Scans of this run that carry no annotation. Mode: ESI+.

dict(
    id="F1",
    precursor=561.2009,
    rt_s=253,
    x=np.array([171.1225,181.0546,245.1373,261.1171,277.0848,283.1863,313.0950,315.1757,321.1675,323.0811,324.0836,334.1713,341.0898,353.2308,357.1974,392.7138,401.1906,489.3298,515.1956,516.1910,545.3038,561.2050]),
    rel=np.array([220,229,223,339,235,235,473,247,241,672,247,223,693,999,300,217,277,241,247,247,280,265])
)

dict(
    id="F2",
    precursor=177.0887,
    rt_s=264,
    x=np.array([92.9167,95.0814,105.0646,107.0486,115.9761,116.0018,121.0295,131.0041,155.0577,155.0800,156.0670,158.9991,159.1144,163.0711,166.0782,177.0865]),
    rel=np.array([538,492,215,761,515,292,423,461,400,315,891,430,230,999,392,753])
)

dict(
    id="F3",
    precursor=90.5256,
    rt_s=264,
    x=np.array([76.0087,79.0158,83.0876,88.0226]),
    rel=np.array([89,257,205,999])
)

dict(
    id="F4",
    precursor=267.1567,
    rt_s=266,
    x=np.array([95.0485,95.0851,105.0830,114.0897,115.0253,123.1164,145.1013,157.1065,167.1432,171.0731,193.1585,195.1358,209.1169,233.0959,238.1067,239.1540,245.0688,249.1513,250.7504,251.1252,251.1590,267.1564]),
    rel=np.array([87,97,97,145,95,85,97,95,93,100,103,85,127,98,87,110,89,174,103,177,148,999])
)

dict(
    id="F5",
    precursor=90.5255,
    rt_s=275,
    x=np.array([79.0172,88.0276,88.8812]),
    rel=np.array([999,426,86])
)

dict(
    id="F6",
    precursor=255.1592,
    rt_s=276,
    x=np.array([85.0655,95.0541,97.0710,97.9623,101.0063,105.0353,109.0989,123.0479,137.0981,141.1324,143.1067,163.0761,164.0830,169.0686,205.1186,222.0027,228.0600,233.0652,236.1195,239.1209,241.1101,245.0997]),
    rel=np.array([228,249,211,181,191,242,194,211,201,194,218,999,194,205,249,184,245,194,208,423,205,194])
)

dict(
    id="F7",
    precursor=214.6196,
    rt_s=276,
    x=np.array([83.0840,95.0848,105.0340,117.0728,135.1206,144.0621,149.1316,151.0656,153.0676,153.0957,159.1294,163.0660,165.0574,177.1512,184.0955,185.1023,189.1175,191.9135,194.1034,195.1389,202.1070,203.1109]),
    rel=np.array([290,295,320,350,340,285,519,290,375,315,280,315,355,295,380,305,325,305,539,425,295,999])
)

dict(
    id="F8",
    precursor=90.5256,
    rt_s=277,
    x=np.array([79.0175,88.0231,88.5273]),
    rel=np.array([350,999,445])
)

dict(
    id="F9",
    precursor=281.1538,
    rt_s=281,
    x=np.array([99.0814,107.0520,109.0243,117.0728,121.0699,133.0654,157.0846,163.1473,167.0841,188.1288,196.0910,197.0598,204.0988,211.0748,225.0961,231.1089,239.1123,251.1599,265.1447,265.1696,265.2106,281.1572]),
    rel=np.array([195,396,195,198,204,364,204,280,198,217,198,217,223,443,273,214,229,223,305,214,320,999])
)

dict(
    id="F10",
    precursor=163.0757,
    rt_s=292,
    x=np.array([102.1063,105.0334,106.0369,107.0836,111.0074,111.0787,128.0513,139.9846,140.0293,140.9059,142.0599,145.0135,163.0781]),
    rel=np.array([96,903,194,123,148,120,157,154,105,49,225,154,999])
)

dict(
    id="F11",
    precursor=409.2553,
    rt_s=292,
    x=np.array([85.1060,95.0659,109.1073,111.0788,146.1050,167.1058,169.1360,198.0684,207.1321,215.0990,227.0544,245.1279,246.1188,253.0982,290.1357,305.0715,339.2349,380.2033,393.3326,398.2412,407.2363,409.2548]),
    rel=np.array([143,162,164,141,155,201,155,171,148,148,252,169,136,160,146,139,155,139,166,146,761,999])
)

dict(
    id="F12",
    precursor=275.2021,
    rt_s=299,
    x=np.array([107.0833,109.1002,111.0494,111.1143,117.0664,119.0835,141.0872,143.0903,169.1257,175.1380,183.1123,194.0791,200.9835,203.1804,211.2068,212.2712,220.0846,221.1889,254.1748,255.1044,257.2088,275.2005]),
    rel=np.array([358,220,239,235,231,227,220,216,272,239,242,235,250,377,246,272,242,425,231,224,306,999])
)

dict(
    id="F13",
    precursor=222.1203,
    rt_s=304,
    x=np.array([81.1042,95.0464,110.1064,119.0841,131.0022,137.0316,137.1038,149.0108,151.9809,161.0614,164.0780,165.0956,167.0224,168.7915,172.0808,182.0779,187.0775,187.1102,192.0843,209.1082,213.0800,222.1184]),
    rel=np.array([588,453,579,487,999,462,495,588,571,487,428,462,546,512,504,554,520,437,529,520,453,487])
)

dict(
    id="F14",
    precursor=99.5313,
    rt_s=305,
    x=np.array([79.0193,80.6465,88.0230,88.5236,97.5260]),
    rel=np.array([530,386,999,333,500])
)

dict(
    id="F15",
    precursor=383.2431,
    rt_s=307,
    x=np.array([105.0341,107.0853,171.1026,179.1049,185.1411,193.1249,207.1379,209.1199,223.1676,250.1464,251.1694,291.1957,292.1936,303.2408,323.2017,365.2318,366.2349,374.1452,381.1903,381.2215,381.2558,383.2462]),
    rel=np.array([436,353,436,410,310,515,397,327,380,419,371,423,380,314,327,999,467,301,537,454,467,694])
)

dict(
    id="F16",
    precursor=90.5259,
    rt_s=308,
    x=np.array([79.0182,79.5239,81.5185,85.5229,87.5053,88.0256,88.0977,88.5274,90.5252]),
    rel=np.array([735,387,185,286,174,999,180,275,258])
)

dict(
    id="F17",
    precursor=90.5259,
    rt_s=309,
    x=np.array([79.0196,79.3041,88.0231,90.5271]),
    rel=np.array([588,67,562,999])
)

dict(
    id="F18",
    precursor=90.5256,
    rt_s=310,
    x=np.array([77.9993,78.9945,79.0172,88.0240]),
    rel=np.array([120,263,285,999])
)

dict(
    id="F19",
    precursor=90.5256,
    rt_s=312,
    x=np.array([79.0171,81.5201,87.0037,88.0249,88.5217]),
    rel=np.array([999,579,378,453,403])
)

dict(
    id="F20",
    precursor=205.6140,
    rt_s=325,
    x=np.array([102.9700,104.9994,123.1252,136.0560,143.0498,146.0808,148.0653,149.1341,161.0643,161.0993,165.0881,176.0100,176.0965,179.0218,185.0464,185.0991,186.1054,194.1061,195.1107,202.0984,203.1139,204.0561]),
    rel=np.array([500,403,485,522,410,395,455,403,455,470,425,447,544,440,447,999,485,962,723,388,388,380])
)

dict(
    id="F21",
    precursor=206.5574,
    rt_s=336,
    x=np.array([77.0401,83.0877,95.0854,105.0337,106.0364,106.0534,131.0862,150.9852,160.9915,164.1037,168.9997,179.0032,184.1875,195.0157,195.0506,195.1526,195.1720,197.0134,198.0201,204.0548]),
    rel=np.array([41,50,46,999,76,45,48,45,227,43,50,205,46,46,700,47,42,223,117,258])
)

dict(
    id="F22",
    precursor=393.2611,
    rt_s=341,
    x=np.array([82.0669,93.0721,99.0812,112.0763,115.0360,137.0993,144.0766,151.0808,163.0745,187.1512,195.0654,267.9646,281.0743,335.1682,335.6705,336.1872,336.6766,353.1790,373.2228,374.2361,391.2387,393.2627]),
    rel=np.array([59,61,57,68,63,72,62,71,67,62,68,63,61,66,67,66,66,66,95,61,90,999])
)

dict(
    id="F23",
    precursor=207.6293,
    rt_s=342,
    x=np.array([105.0345,106.0380,110.0293,113.0423,113.9637,123.1193,124.0424,125.9825,131.0018,147.1208,160.9886,165.1074,168.1085,169.1063,178.1122,187.1134,195.0471,195.1121,196.1203,197.0118,204.0788,205.1291]),
    rel=np.array([999,187,243,204,348,355,223,187,191,204,309,233,283,457,355,424,644,240,812,631,191,969])
)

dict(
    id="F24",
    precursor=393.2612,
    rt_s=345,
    x=np.array([109.1011,123.0458,131.0679,149.0603,151.1195,153.1229,163.1143,177.1302,184.1442,187.1484,205.1615,227.1425,233.0656,245.0658,289.1782,353.6853,359.2130,367.7390,373.2266,375.2458,391.2463,393.2601]),
    rel=np.array([69,72,71,66,79,66,62,67,66,66,73,62,155,67,68,83,90,76,67,76,430,999])
)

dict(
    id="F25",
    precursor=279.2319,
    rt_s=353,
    x=np.array([83.0478,83.0877,93.0682,95.0862,99.0795,117.0514,123.1193,133.0962,137.1322,139.1133,149.0964,173.1284,175.1249,193.1165,196.1425,207.1293,219.2213,229.0854,245.2246,249.1224,261.1801,279.2287]),
    rel=np.array([234,250,402,511,336,207,539,324,261,246,234,207,238,269,222,254,433,258,219,242,219,999])
)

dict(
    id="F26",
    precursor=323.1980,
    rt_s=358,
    x=np.array([98.9831,101.0563,119.0820,135.1161,137.0003,149.1376,155.0142,156.9896,167.0807,200.1754,202.0193,211.0738,213.0531,223.0808,233.1535,249.1251,250.1306,251.0763,258.1907,267.1388,280.1317,323.2021]),
    rel=np.array([167,170,281,202,999,196,419,275,167,223,179,706,240,351,170,223,164,366,188,290,164,668])
)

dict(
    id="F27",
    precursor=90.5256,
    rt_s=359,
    x=np.array([76.5156,79.0192,88.0259,88.5292,90.5251]),
    rel=np.array([373,999,485,485,359])
)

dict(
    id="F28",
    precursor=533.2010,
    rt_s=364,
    x=np.array([91.0556,105.0329,126.0633,149.1364,153.0563,163.0770,221.1357,236.1379,245.1473,284.1824,351.2401,357.2081,361.7091,362.1258,363.1273,385.6692,503.1349,504.1310,517.3069,521.1459,531.2868,531.3569]),
    rel=np.array([245,856,229,238,281,584,340,215,232,219,229,242,251,999,238,287,731,290,225,251,245,392])
)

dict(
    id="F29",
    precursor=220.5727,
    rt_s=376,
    x=np.array([95.0891,105.0341,121.1039,150.9215,151.1536,160.9916,163.0765,164.0814,165.0906,179.0002,191.0579,197.0098,199.1134,200.0543,200.9975,209.0654,215.0249,215.1106,216.0389,218.0679,219.0240,219.0697]),
    rel=np.array([99,986,99,91,94,210,677,94,91,168,102,139,102,92,91,999,312,102,106,268,114,101])
)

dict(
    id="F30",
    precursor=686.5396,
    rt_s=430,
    x=np.array([89.0595,117.0965,127.1461,133.0860,147.1353,161.0841,177.1142,291.2271,370.2984,445.2242,446.2325,509.4014,543.2643,651.3856,669.5113,670.5231,683.4185,683.4662,683.9484,684.4351,684.9263,686.5379]),
    rel=np.array([196,101,150,250,108,144,312,170,199,114,225,106,118,103,209,119,163,103,103,240,122,999])
)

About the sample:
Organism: Homo sapiens
Mass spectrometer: maXis (Bruker Daltonics maXis series)
Preparation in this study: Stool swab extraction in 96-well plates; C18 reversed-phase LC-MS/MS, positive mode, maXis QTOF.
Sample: material: human stool
Title: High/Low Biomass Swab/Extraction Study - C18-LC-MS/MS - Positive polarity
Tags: HighBiomass, LowBiomass
